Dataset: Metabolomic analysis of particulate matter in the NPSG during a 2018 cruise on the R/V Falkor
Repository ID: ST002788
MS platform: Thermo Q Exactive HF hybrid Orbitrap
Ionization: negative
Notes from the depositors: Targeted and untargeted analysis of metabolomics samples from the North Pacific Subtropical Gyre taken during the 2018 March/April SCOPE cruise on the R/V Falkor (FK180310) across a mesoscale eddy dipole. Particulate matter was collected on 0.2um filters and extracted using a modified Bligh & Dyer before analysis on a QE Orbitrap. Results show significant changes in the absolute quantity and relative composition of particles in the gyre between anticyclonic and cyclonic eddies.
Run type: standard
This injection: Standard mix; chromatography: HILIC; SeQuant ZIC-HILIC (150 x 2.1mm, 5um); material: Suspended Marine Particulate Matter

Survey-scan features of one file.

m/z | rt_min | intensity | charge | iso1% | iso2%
60.983 | 0.29 | 9.4e5 | - | - | -
130.040 | 0.33 | 6.5e5 | - | - | -
60.008 | 0.40 | 1.9e6 | 1 | 9 | -
249.977 | 0.40 | 6.8e5 | - | - | -
65.013 | 0.45 | 6.0e5 | - | - | -
83.024 | 0.46 | 2.7e6 | - | - | -
145.051 | 0.46 | 8.1e5 | - | - | -
82.040 | 0.46 | 6.2e5 | - | - | -
123.055 | 0.46 | 5.9e5 | - | - | -
60.967 | 0.53 | 6.2e5 | - | - | -
61.017 | 0.54 | 6.1e5 | - | - | -
61.001 | 0.56 | 9.6e5 | - | - | -
107.035 | 0.70 | 1.6e6 | - | - | -
248.973 | 0.75 | 2.8e7 | - | - | -
60.983 | 0.78 | 9.7e5 | - | - | -
60.983 | 0.93 | 9.0e5 | - | - | -
65.013 | 0.95 | 6.0e5 | - | - | -
106.040 | 1.14 | 6.0e6 | - | - | -
83.024 | 1.14 | 2.1e6 | - | - | -
107.035 | 1.14 | 1.4e6 | - | - | -
109.040 | 1.14 | 1.3e6 | - | - | -
145.051 | 1.14 | 6.6e5 | - | - | -
65.013 | 1.14 | 6.2e5 | - | - | -
60.983 | 1.19 | 1.0e6 | - | - | -
114.935 | 1.23 | 8.6e5 | - | - | -
60.983 | 1.26 | 6.5e5 | - | - | -
106.040 | 1.40 | 9.2e6 | 1 | 6 | -
107.035 | 1.40 | 2.4e6 | - | - | -
109.040 | 1.40 | 1.6e6 | - | - | -
132.056 | 1.40 | 1.5e6 | - | - | -
91.029 | 1.40 | 1.2e6 | - | - | -
145.051 | 1.40 | 9.2e5 | - | - | -
120.056 | 1.40 | 7.8e5 | - | - | -
130.040 | 1.40 | 7.5e5 | - | - | -
131.035 | 1.40 | 6.6e5 | - | - | -
118.040 | 1.40 | 6.2e5 | - | - | -
82.040 | 1.40 | 6.1e5 | - | - | -
121.051 | 1.40 | 6.0e5 | - | - | -
148.051 | 1.40 | 5.9e5 | - | - | -
61.002 | 1.45 | 7.9e5 | - | - | -
60.967 | 1.47 | 6.6e5 | - | - | -
61.001 | 1.48 | 1.1e6 | - | - | -
255.046 | 1.50 | 6.5e5 | - | - | -
116.927 | 1.51 | 1.6e6 | - | - | -
60.983 | 1.54 | 9.5e5 | - | - | -
106.040 | 1.59 | 7.8e6 | - | - | -
107.035 | 1.59 | 2.0e6 | - | - | -
132.056 | 1.59 | 1.3e6 | - | - | -
91.029 | 1.59 | 1.3e6 | - | - | -
145.051 | 1.59 | 7.5e5 | - | - | -
120.056 | 1.59 | 7.4e5 | - | - | -
166.053 | 1.62 | 7.3e5 | - | - | -
333.192 | 1.65 | 5.9e5 | - | - | -
287.119 | 1.70 | 1.8e6 | 1 | 22 | -
387.109 | 1.71 | 1.1e6 | 1 | 22 | -
157.122 | 1.74 | 1.1e6 | 1 | 12 | -
135.008 | 1.76 | 6.2e6 | 1 | 8 | -
181.050 | 1.76 | 3.8e6 | 1 | 10 | -
273.104 | 1.76 | 9.0e5 | 1 | 20 | -
105.045 | 1.77 | 6.1e5 | - | - | -
131.035 | 1.77 | 6.0e5 | - | - | -
289.099 | 1.82 | 9.1e5 | 1 | 16 | -
247.119 | 1.83 | 7.3e5 | - | - | -
143.107 | 1.83 | 6.6e5 | - | - | -
107.049 | 1.85 | 1.6e6 | 1 | 7 | -
60.983 | 1.93 | 1.0e6 | - | - | -
60.869 | 1.94 | 6.2e5 | - | - | -
144.044 | 1.97 | 3.0e6 | - | - | -
114.935 | 2.02 | 7.9e5 | - | - | -
163.076 | 2.05 | 1.0e6 | 1 | 11 | -
114.935 | 2.10 | 8.2e5 | - | - | -
60.983 | 2.11 | 9.4e5 | - | - | -
175.097 | 2.13 | 4.6e6 | 1 | 10 | -
270.027 | 2.13 | 2.6e6 | 1 | 12 | 11
60.008 | 2.13 | 1.6e6 | - | - | -
115.075 | 2.14 | 7.4e5 | - | - | -
277.129 | 2.16 | 8.5e5 | 1 | 13 | -
115.075 | 2.17 | 2.1e6 | - | - | -
137.023 | 2.17 | 1.6e6 | - | - | -
93.033 | 2.17 | 8.3e5 | - | - | -
91.021 | 2.19 | 1.4e6 | - | - | -
145.086 | 2.19 | 1.3e6 | - | - | -
289.129 | 2.19 | 6.3e5 | - | - | -
171.011 | 2.20 | 7.8e6 | 1 | 8 | 5
60.983 | 2.20 | 1.0e6 | - | - | -
161.081 | 2.22 | 8.8e6 | 1 | 8 | -
99.008 | 2.23 | 6.0e6 | 1 | 5 | -
145.050 | 2.25 | 3.4e6 | - | - | -
212.075 | 2.26 | 1.7e7 | 1 | 10 | 5
156.012 | 2.26 | 1.6e6 | - | - | -
204.124 | 2.28 | 4.8e6 | - | - | -
60.008 | 2.28 | 2.1e6 | 1 | 9 | -
132.056 | 2.35 | 1.0e6 | - | - | -
134.046 | 2.38 | 5.8e6 | 1 | 6 | 6
114.935 | 2.40 | 5.9e5 | - | - | -
131.070 | 2.41 | 2.3e6 | - | - | -
166.054 | 2.43 | 6.2e5 | - | - | -
83.024 | 2.49 | 1.7e6 | - | - | -
107.035 | 2.49 | 1.6e6 | - | - | -
91.029 | 2.49 | 7.9e5 | - | - | -
